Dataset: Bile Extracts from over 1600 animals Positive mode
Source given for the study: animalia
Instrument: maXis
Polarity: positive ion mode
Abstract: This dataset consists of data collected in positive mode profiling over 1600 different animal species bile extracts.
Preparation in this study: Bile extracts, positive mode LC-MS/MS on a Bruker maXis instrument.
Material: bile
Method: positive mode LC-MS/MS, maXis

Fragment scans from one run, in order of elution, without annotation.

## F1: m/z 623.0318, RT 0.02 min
<peaks>
(393.970 252)
(413.975 152)
(415.973 145)
(455.988 217)
(475.991 220)
(477.988 414)
(540.007 1000)
(541.011 135)
(558.018 349)
(623.034 989)
</peaks>

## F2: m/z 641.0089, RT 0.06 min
<peaks>
(258.103 152)
(538.046 157)
(582.023 334)
(601.909 152)
(602.023 1000)
</peaks>

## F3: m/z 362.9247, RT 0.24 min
<peaks>
(158.965 1000)
(169.989 217)
(221.016 59)
(226.954 252)
</peaks>

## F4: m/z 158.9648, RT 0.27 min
<peaks>
(102.053 784)
(103.029 528)
(112.115 1000)
</peaks>

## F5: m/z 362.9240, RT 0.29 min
<peaks>
(125.021 53)
(136.047 139)
(140.072 104)
(158.963 1000)
(159.968 67)
(166.085 79)
(180.099 334)
(184.095 147)
(226.951 453)
(251.139 84)
</peaks>

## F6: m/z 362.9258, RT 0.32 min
<peaks>
(136.051 168)
(140.070 58)
(158.924 74)
(158.965 1000)
(180.076 63)
(180.093 63)
(182.055 67)
(184.095 96)
(226.950 295)
</peaks>

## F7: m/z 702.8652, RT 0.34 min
<peaks>
(158.965 227)
(226.952 1000)
(227.956 42)
(362.924 114)
(430.914 53)
</peaks>

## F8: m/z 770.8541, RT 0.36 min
<peaks>
(158.966 144)
(226.952 1000)
(227.956 43)
(294.938 50)
(362.924 181)
(430.914 115)
</peaks>

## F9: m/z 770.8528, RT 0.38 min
<peaks>
(152.026 48)
(158.964 151)
(226.953 1000)
(294.938 60)
(362.928 202)
(430.910 94)
</peaks>

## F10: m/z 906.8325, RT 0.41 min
<peaks>
(158.965 76)
(226.951 1000)
(242.928 106)
(294.935 53)
(362.926 422)
(404.903 49)
(430.915 309)
(498.905 86)
(566.898 72)
(770.834 49)
</peaks>

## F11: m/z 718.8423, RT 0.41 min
<peaks>
(158.969 199)
(174.941 327)
(226.950 746)
(242.927 1000)
(243.930 58)
(244.928 140)
(310.921 91)
(362.929 125)
(378.900 109)
(446.880 60)
</peaks>

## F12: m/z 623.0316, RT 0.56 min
<peaks>
(331.954 113)
(393.972 220)
(413.975 150)
(455.981 155)
(475.999 223)
(477.990 421)
(540.004 895)
(541.007 124)
(558.016 335)
(623.033 1000)
</peaks>

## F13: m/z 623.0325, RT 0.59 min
<peaks>
(393.971 196)
(413.974 144)
(415.968 99)
(455.987 174)
(475.993 143)
(477.991 373)
(540.007 1000)
(541.013 114)
(558.018 280)
(623.030 807)
</peaks>

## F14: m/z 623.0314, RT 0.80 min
<peaks>
(331.953 170)
(393.969 234)
(413.977 192)
(415.973 158)
(455.987 224)
(475.993 241)
(477.990 337)
(540.006 1000)
(558.018 346)
(623.032 943)
</peaks>

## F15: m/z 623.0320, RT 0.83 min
<peaks>
(393.969 239)
(413.977 155)
(415.971 158)
(455.992 238)
(475.991 214)
(477.991 457)
(540.006 979)
(541.008 176)
(558.018 361)
(623.032 1000)
</peaks>

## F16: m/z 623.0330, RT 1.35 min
<peaks>
(331.953 130)
(393.971 230)
(413.978 130)
(415.972 155)
(455.986 189)
(475.993 256)
(477.988 374)
(540.006 1000)
(558.018 329)
(623.031 826)
</peaks>

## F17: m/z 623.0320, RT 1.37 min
<peaks>
(393.969 214)
(413.973 178)
(415.969 152)
(455.986 207)
(475.993 248)
(477.989 359)
(540.005 1000)
(541.002 141)
(558.014 319)
(623.032 870)
</peaks>

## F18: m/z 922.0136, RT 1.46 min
<peaks>
(250.012 60)
(301.134 64)
(332.123 53)
(341.934 55)
(457.944 48)
(520.028 50)
(624.091 55)
(790.012 47)
(922.002 1000)
</peaks>

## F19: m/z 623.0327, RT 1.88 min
<peaks>
(393.969 263)
(413.978 175)
(415.973 135)
(455.986 193)
(475.993 251)
(477.988 431)
(540.007 1000)
(541.013 133)
(558.018 331)
(623.031 963)
</peaks>

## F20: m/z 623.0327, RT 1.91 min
<peaks>
(393.971 252)
(413.970 171)
(415.972 159)
(455.986 221)
(475.996 257)
(477.988 417)
(540.005 1000)
(541.010 126)
(558.017 318)
(623.031 878)
</peaks>

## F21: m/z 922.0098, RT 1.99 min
<peaks>
(303.118 52)
(304.077 52)
(565.927 53)
(724.161 54)
(791.011 70)
(922.011 1000)
</peaks>

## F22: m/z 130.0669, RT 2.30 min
<peaks>
(103.038 46)
(103.055 197)
(128.049 66)
(130.066 1000)
</peaks>

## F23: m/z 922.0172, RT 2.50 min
<peaks>
(213.160 57)
(269.196 55)
(301.069 203)
(303.071 124)
(317.060 58)
(590.222 56)
(789.991 112)
(922.018 1000)
</peaks>

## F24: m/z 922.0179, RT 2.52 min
<peaks>
(300.967 39)
(301.065 101)
(302.076 73)
(432.109 39)
(516.217 41)
(677.960 58)
(922.012 1000)
</peaks>

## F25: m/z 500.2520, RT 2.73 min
<peaks>
(126.021 138)
(157.096 112)
(159.120 164)
(197.081 1000)
(197.131 170)
(208.067 109)
(213.125 116)
(277.036 131)
(279.211 138)
(369.248 124)
</peaks>

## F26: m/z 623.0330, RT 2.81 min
<peaks>
(331.954 136)
(393.971 250)
(413.976 150)
(415.971 154)
(455.987 193)
(475.995 233)
(477.989 386)
(540.006 1000)
(558.018 338)
(623.032 946)
</peaks>

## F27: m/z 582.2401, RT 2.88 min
<peaks>
(185.133 289)
(215.143 279)
(229.159 266)
(281.227 477)
(299.238 640)
(305.224 371)
(323.236 1000)
(324.238 263)
(341.244 304)
(448.252 551)
</peaks>

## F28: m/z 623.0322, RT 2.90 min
<peaks>
(393.970 224)
(413.974 153)
(415.972 161)
(455.987 213)
(475.994 220)
(477.988 403)
(540.006 1000)
(541.011 129)
(558.018 347)
(623.032 954)
</peaks>

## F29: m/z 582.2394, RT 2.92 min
<peaks>
(126.026 250)
(213.130 371)
(213.164 255)
(215.145 264)
(281.226 906)
(305.226 290)
(323.238 1000)
(324.231 312)
(341.254 274)
(448.253 703)
</peaks>

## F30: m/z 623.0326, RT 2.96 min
<peaks>
(331.952 127)
(393.971 254)
(413.979 145)
(415.973 162)
(455.987 217)
(475.993 252)
(477.987 387)
(540.005 1000)
(558.018 346)
(623.032 987)
</peaks>

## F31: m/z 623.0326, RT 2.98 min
<peaks>
(331.954 137)
(393.970 248)
(413.976 158)
(455.988 198)
(475.992 268)
(477.990 420)
(540.006 1000)
(541.008 138)
(558.017 363)
(623.032 979)
</peaks>

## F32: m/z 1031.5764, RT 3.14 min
<peaks>
(448.252 510)
(460.248 456)
(462.267 1000)
(463.267 339)
(476.242 495)
(478.260 599)
(480.273 461)
(494.253 528)
(496.275 303)
(512.265 593)
</peaks>

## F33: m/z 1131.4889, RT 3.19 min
<peaks>
(325.252 42)
(450.266 1000)
(451.270 304)
(452.266 81)
(468.276 614)
(469.280 162)
(470.276 51)
(486.287 137)
(487.290 41)
</peaks>

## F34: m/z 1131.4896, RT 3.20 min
<peaks>
(450.266 1000)
(451.268 289)
(452.270 83)
(468.276 578)
(469.280 171)
(470.278 44)
(486.287 159)
(487.291 43)
</peaks>

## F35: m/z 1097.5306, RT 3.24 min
<peaks>
(448.250 1000)
(449.253 302)
(450.265 429)
(466.261 689)
(468.275 241)
(478.260 403)
(480.273 439)
(484.271 445)
(496.271 591)
(502.283 424)
</peaks>

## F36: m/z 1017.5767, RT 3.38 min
<peaks>
(448.251 237)
(450.266 465)
(466.260 137)
(468.276 598)
(469.278 183)
(478.261 1000)
(479.265 305)
(486.285 211)
(496.272 234)
(514.283 141)
</peaks>

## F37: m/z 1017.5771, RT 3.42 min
<peaks>
(325.253 89)
(450.266 915)
(451.269 272)
(468.275 417)
(469.281 124)
(478.260 1000)
(479.265 307)
(486.285 262)
(496.271 233)
(514.281 145)
</peaks>

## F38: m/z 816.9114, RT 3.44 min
<peaks>
(307.242 53)
(460.250 65)
(478.261 1000)
(479.265 292)
(480.261 94)
(496.270 223)
(497.273 72)
(514.282 128)
(516.206 88)
(532.292 47)
</peaks>

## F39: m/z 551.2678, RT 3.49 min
<peaks>
(126.023 96)
(307.240 122)
(335.238 91)
(460.251 89)
(478.260 1000)
(479.265 319)
(516.210 410)
(517.209 115)
(534.220 279)
(536.249 96)
</peaks>

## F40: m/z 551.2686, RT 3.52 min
<peaks>
(126.024 114)
(307.241 119)
(460.251 87)
(478.261 1000)
(479.265 296)
(480.261 97)
(516.207 419)
(517.213 122)
(534.220 280)
(536.251 89)
</peaks>

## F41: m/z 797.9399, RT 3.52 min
<peaks>
(460.250 52)
(478.261 1000)
(479.264 299)
(480.262 85)
(496.272 297)
(497.275 91)
(514.282 220)
(515.284 65)
(532.293 130)
(533.297 41)
</peaks>

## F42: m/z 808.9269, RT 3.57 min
<peaks>
(460.250 78)
(478.261 1000)
(479.266 326)
(480.262 121)
(496.271 242)
(497.274 89)
(514.281 145)
(518.237 53)
(532.294 55)
(554.276 137)
</peaks>

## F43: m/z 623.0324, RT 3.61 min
<peaks>
(331.954 140)
(393.969 208)
(413.975 126)
(415.971 121)
(455.985 180)
(475.992 207)
(477.988 397)
(540.006 985)
(558.016 285)
(623.032 1000)
</peaks>

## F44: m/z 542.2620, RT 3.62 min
<peaks>
(307.243 115)
(478.262 1000)
(479.262 244)
(500.232 448)
(501.235 177)
(502.228 114)
(518.243 236)
(519.244 111)
(536.251 252)
(537.254 135)
</peaks>

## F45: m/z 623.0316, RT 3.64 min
<peaks>
(393.971 226)
(413.977 159)
(415.972 135)
(455.986 179)
(475.995 224)
(477.989 415)
(540.006 933)
(541.012 111)
(558.018 357)
(623.032 1000)
</peaks>

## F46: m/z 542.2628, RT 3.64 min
<peaks>
(126.023 128)
(307.239 129)
(462.267 134)
(478.260 1000)
(479.266 318)
(500.232 533)
(501.234 226)
(502.229 117)
(518.231 268)
(536.251 312)
</peaks>

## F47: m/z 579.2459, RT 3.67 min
<peaks>
(552.234 82)
(554.263 162)
(555.276 132)
(556.261 91)
(558.232 141)
(559.248 88)
(570.237 1000)
(571.247 246)
(572.247 145)
(576.230 109)
</peaks>

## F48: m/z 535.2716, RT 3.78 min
<peaks>
(126.023 120)
(337.251 348)
(462.265 1000)
(463.268 286)
(480.275 472)
(481.279 123)
(500.213 388)
(501.217 133)
(518.222 532)
(519.225 135)
</peaks>

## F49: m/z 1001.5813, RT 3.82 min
<peaks>
(450.265 1000)
(451.269 281)
(462.265 220)
(468.276 458)
(469.280 131)
(480.276 379)
(481.279 104)
(486.287 482)
(487.290 134)
(498.287 94)
</peaks>

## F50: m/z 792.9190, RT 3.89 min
<peaks>
(337.248 72)
(462.267 192)
(463.268 69)
(480.277 1000)
(481.283 304)
(482.275 78)
(498.283 127)
(516.298 113)
(517.295 49)
(518.218 49)
</peaks>

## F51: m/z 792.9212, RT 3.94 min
<peaks>
(337.248 62)
(462.268 239)
(463.272 60)
(480.277 1000)
(481.279 297)
(482.275 67)
(498.287 134)
(499.288 46)
(516.301 142)
</peaks>

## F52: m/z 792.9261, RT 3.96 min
<peaks>
(337.252 59)
(462.266 184)
(463.273 61)
(480.276 1000)
(481.280 282)
(482.278 93)
(498.284 127)
(516.295 112)
(518.227 62)
</peaks>

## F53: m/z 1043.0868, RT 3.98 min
<peaks>
(478.265 142)
(480.277 1000)
(481.280 270)
(498.287 429)
(499.291 122)
(514.283 127)
(516.297 910)
(517.300 330)
(538.280 595)
(539.284 172)
</peaks>

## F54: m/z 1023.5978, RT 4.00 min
<peaks>
(462.268 100)
(480.276 984)
(481.282 330)
(482.276 132)
(498.287 852)
(499.290 244)
(500.286 71)
(516.298 1000)
(517.303 314)
(518.300 102)
</peaks>

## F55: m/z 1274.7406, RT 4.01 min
<peaks>
(480.275 333)
(481.278 112)
(486.288 393)
(487.288 108)
(498.285 288)
(516.298 1000)
(517.298 296)
(1001.586 181)
(1002.595 118)
(1031.595 183)
</peaks>

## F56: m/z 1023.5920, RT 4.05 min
<peaks>
(462.271 91)
(480.277 1000)
(481.278 282)
(482.279 104)
(486.286 75)
(498.289 693)
(499.293 221)
(516.297 819)
(517.301 277)
(518.304 109)
</peaks>

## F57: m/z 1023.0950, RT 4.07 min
<peaks>
(462.266 86)
(480.277 1000)
(481.280 278)
(482.281 123)
(498.287 753)
(499.290 205)
(500.291 73)
(516.298 964)
(517.302 352)
(518.307 110)
</peaks>

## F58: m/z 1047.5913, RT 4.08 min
<peaks>
(462.266 96)
(478.260 286)
(480.276 1000)
(481.281 297)
(482.276 109)
(496.271 128)
(498.289 156)
(516.299 295)
(517.302 86)
(538.281 248)
</peaks>

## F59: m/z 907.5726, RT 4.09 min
<peaks>
(321.221 131)
(338.249 170)
(356.257 773)
(357.260 146)
(374.270 251)
(392.277 313)
(462.269 180)
(480.277 1000)
(481.282 324)
(516.301 160)
</peaks>

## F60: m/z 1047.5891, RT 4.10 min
<peaks>
(462.267 113)
(478.263 304)
(479.266 97)
(480.276 1000)
(481.282 301)
(482.278 112)
(496.270 120)
(498.286 185)
(516.294 232)
(538.278 205)
</peaks>

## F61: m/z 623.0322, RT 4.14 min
<peaks>
(331.952 145)
(393.971 261)
(413.977 172)
(415.972 148)
(455.986 214)
(475.995 278)
(477.988 386)
(540.006 1000)
(558.016 331)
(623.031 929)
</peaks>

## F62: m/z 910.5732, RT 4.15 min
<peaks>
(337.251 54)
(462.264 148)
(463.276 47)
(480.277 1000)
(481.279 273)
(482.282 99)
(498.289 118)
(516.301 109)
</peaks>

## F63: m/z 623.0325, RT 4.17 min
<peaks>
(331.953 140)
(393.970 226)
(413.974 154)
(415.973 140)
(455.986 205)
(475.994 225)
(477.988 408)
(540.006 1000)
(558.017 349)
(623.032 942)
</peaks>

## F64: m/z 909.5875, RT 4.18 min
<peaks>
(323.235 459)
(340.262 1000)
(341.262 263)
(358.273 716)
(376.283 580)
(394.293 784)
(395.296 197)
(480.275 800)
(481.280 231)
(516.297 189)
</peaks>

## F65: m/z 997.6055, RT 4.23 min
<peaks>
(428.279 325)
(429.283 103)
(446.289 176)
(450.264 177)
(462.269 115)
(480.277 1000)
(481.280 278)
(482.278 89)
(498.287 191)
(516.298 245)
</peaks>

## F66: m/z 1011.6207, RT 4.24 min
<peaks>
(442.293 1000)
(443.297 311)
(460.304 580)
(461.309 169)
(478.315 475)
(480.276 824)
(481.280 233)
(496.325 518)
(498.289 330)
(516.299 195)
</peaks>

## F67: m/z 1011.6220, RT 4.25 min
<peaks>
(442.294 551)
(443.299 172)
(460.304 335)
(462.267 153)
(478.315 242)
(480.277 1000)
(481.280 266)
(496.326 260)
(498.287 410)
(516.296 212)
</peaks>

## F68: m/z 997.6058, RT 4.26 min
<peaks>
(428.280 185)
(446.290 82)
(450.266 281)
(462.267 119)
(468.275 120)
(480.276 1000)
(481.278 260)
(486.285 106)
(498.288 168)
(516.297 188)
</peaks>

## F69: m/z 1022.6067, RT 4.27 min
<peaks>
(480.277 886)
(481.280 257)
(482.282 109)
(496.325 169)
(498.288 629)
(499.292 210)
(516.298 1000)
(517.302 314)
(518.303 140)
(538.280 101)
</peaks>

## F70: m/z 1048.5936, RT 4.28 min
<peaks>
(462.267 100)
(478.261 254)
(479.266 89)
(480.277 1000)
(481.279 303)
(496.275 91)
(498.288 188)
(516.297 276)
(517.301 93)
(538.280 202)
</peaks>

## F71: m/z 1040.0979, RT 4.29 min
<peaks>
(480.276 945)
(481.280 298)
(482.279 116)
(498.287 381)
(499.293 135)
(516.298 1000)
(517.302 324)
(518.300 109)
(538.282 457)
(539.284 144)
</peaks>

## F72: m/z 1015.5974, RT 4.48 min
<peaks>
(462.266 90)
(464.281 1000)
(465.285 304)
(466.281 88)
(480.276 285)
(481.280 91)
(482.292 217)
(498.291 65)
(500.303 189)
(522.286 116)
</peaks>

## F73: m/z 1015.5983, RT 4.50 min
<peaks>
(462.265 87)
(464.282 1000)
(465.286 312)
(466.284 100)
(480.277 286)
(481.279 85)
(482.292 217)
(500.301 176)
(501.307 62)
(522.285 114)
</peaks>

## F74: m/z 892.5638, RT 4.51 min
<peaks>
(339.269 53)
(340.269 46)
(358.272 40)
(464.281 1000)
(465.284 270)
(466.282 97)
(482.295 107)
(483.295 43)
(500.304 91)
</peaks>

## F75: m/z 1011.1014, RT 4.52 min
<peaks>
(464.282 1000)
(465.286 270)
(480.277 187)
(482.292 478)
(483.297 113)
(500.303 777)
(501.307 207)
(516.297 127)
(522.286 554)
(523.288 159)
</peaks>

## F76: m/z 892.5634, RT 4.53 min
<peaks>
(339.266 70)
(340.267 102)
(358.273 75)
(359.261 66)
(376.283 116)
(464.282 1000)
(465.287 340)
(466.286 89)
(482.294 129)
(500.307 84)
</peaks>

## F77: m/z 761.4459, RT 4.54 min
<peaks>
(397.266 90)
(464.283 1000)
(465.286 299)
(466.279 82)
(482.292 165)
(500.303 100)
(504.276 190)
(522.285 758)
(523.285 174)
(524.286 77)
</peaks>

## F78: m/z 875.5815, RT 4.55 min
<peaks>
(359.257 1000)
(360.262 277)
(376.283 927)
(377.287 216)
(412.284 77)
(464.281 935)
(465.286 245)
(466.281 65)
(482.294 137)
(500.301 98)
</peaks>

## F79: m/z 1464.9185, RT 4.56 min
<peaks>
(448.305 276)
(464.282 368)
(466.315 890)
(467.321 268)
(482.293 359)
(500.304 1000)
(501.308 290)
(965.616 615)
(966.622 407)
(999.609 245)
</peaks>

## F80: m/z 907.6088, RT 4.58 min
<peaks>
(337.250 102)
(354.278 363)
(355.281 106)
(372.288 282)
(408.309 136)
(464.281 1000)
(465.287 293)
(466.283 75)
(482.293 161)
(500.304 119)
</peaks>

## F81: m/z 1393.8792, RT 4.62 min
<peaks>
(464.281 368)
(465.285 103)
(482.292 354)
(483.296 100)
(500.303 1000)
(501.306 288)
(502.304 80)
(999.603 755)
(1000.606 449)
(1001.607 202)
</peaks>

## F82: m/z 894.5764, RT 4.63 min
<peaks>
(339.268 43)
(464.282 1000)
(465.285 287)
(466.282 77)
(482.292 161)
(483.297 45)
(500.302 127)
</peaks>

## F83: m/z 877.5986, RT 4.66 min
<peaks>
(339.267 40)
(464.282 1000)
(465.285 277)
(466.284 75)
(482.292 166)
(483.295 49)
(500.302 137)
</peaks>

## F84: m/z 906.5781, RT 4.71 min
<peaks>
(339.268 48)
(464.281 1000)
(465.284 279)
(466.284 76)
(482.292 140)
(500.303 100)
</peaks>

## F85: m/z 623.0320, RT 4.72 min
<peaks>
(393.971 234)
(413.977 138)
(415.972 136)
(455.986 198)
(475.994 221)
(477.990 409)
(540.005 956)
(541.009 119)
(558.017 351)
(623.032 1000)
</peaks>

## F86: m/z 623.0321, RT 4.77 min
<peaks>
(331.952 117)
(393.969 216)
(413.977 167)
(415.971 152)
(455.987 196)
(475.993 223)
(477.987 352)
(540.006 1000)
(558.018 298)
(623.032 820)
</peaks>

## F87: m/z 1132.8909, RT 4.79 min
<peaks>
(342.278 236)
(343.282 54)
(360.289 341)
(361.292 83)
(378.298 1000)
(379.302 243)
(755.594 59)
</peaks>

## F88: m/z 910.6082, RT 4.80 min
<peaks>
(325.252 264)
(326.254 60)
(342.278 1000)
(343.282 240)
(360.288 668)
(361.292 146)
(378.298 528)
(379.304 118)
(464.280 50)
(478.261 72)
</peaks>

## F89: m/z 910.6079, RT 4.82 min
<peaks>
(325.251 293)
(342.278 1000)
(343.282 241)
(360.289 638)
(361.293 165)
(378.299 499)
(379.303 138)
(464.280 180)
(465.285 91)
(478.266 108)
</peaks>

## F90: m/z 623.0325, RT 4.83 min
<peaks>
(393.970 236)
(400.279 127)
(413.976 163)
(415.972 137)
(455.989 187)
(475.993 266)
(477.987 360)
(540.006 1000)
(558.018 304)
(623.031 870)
</peaks>

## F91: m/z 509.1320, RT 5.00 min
<peaks>
(215.183 41)
(245.078 1000)
(246.082 115)
(287.042 187)
(325.249 59)
</peaks>

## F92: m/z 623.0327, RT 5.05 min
<peaks>
(331.955 123)
(393.970 220)
(413.977 169)
(415.974 191)
(455.988 192)
(475.993 242)
(477.989 416)
(540.007 1000)
(558.022 332)
(623.032 951)
</peaks>

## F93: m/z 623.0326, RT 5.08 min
<peaks>
(331.953 122)
(393.971 207)
(413.978 173)
(455.987 174)
(475.995 221)
(477.989 501)
(540.007 963)
(541.010 115)
(558.016 325)
(623.031 1000)
</peaks>

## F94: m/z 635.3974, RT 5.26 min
<peaks>
(563.375 352)
(564.383 88)
(565.378 20)
(612.323 24)
(635.398 1000)
</peaks>

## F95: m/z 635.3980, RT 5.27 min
<peaks>
(563.377 418)
(564.376 110)
(565.382 29)
(635.397 1000)
</peaks>

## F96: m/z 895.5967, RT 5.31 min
<peaks>
(343.262 866)
(365.322 297)
(383.331 553)
(401.341 474)
(462.267 292)
(463.285 1000)
(464.287 332)
(480.279 615)
(481.295 969)
(517.312 348)
</peaks>

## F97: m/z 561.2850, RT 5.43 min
<peaks>
(142.941 1000)
(144.938 43)
(148.006 115)
(441.331 107)
(528.318 101)
(561.283 941)
</peaks>

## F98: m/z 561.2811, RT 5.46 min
<peaks>
(142.894 94)
(142.940 997)
(148.006 176)
(160.945 59)
(165.094 95)
(441.331 173)
(442.339 59)
(459.345 63)
(528.318 77)
(561.278 1000)
</peaks>

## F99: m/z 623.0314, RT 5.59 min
<peaks>
(393.971 227)
(413.979 165)
(415.972 213)
(455.988 245)
(475.990 318)
(477.991 418)
(540.006 994)
(541.011 150)
(558.015 315)
(623.033 1000)
</peaks>

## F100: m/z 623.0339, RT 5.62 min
<peaks>
(331.956 146)
(393.969 225)
(413.978 133)
(415.975 159)
(455.988 173)
(475.997 211)
(477.989 371)
(540.007 1000)
(558.016 345)
(623.035 927)
</peaks>
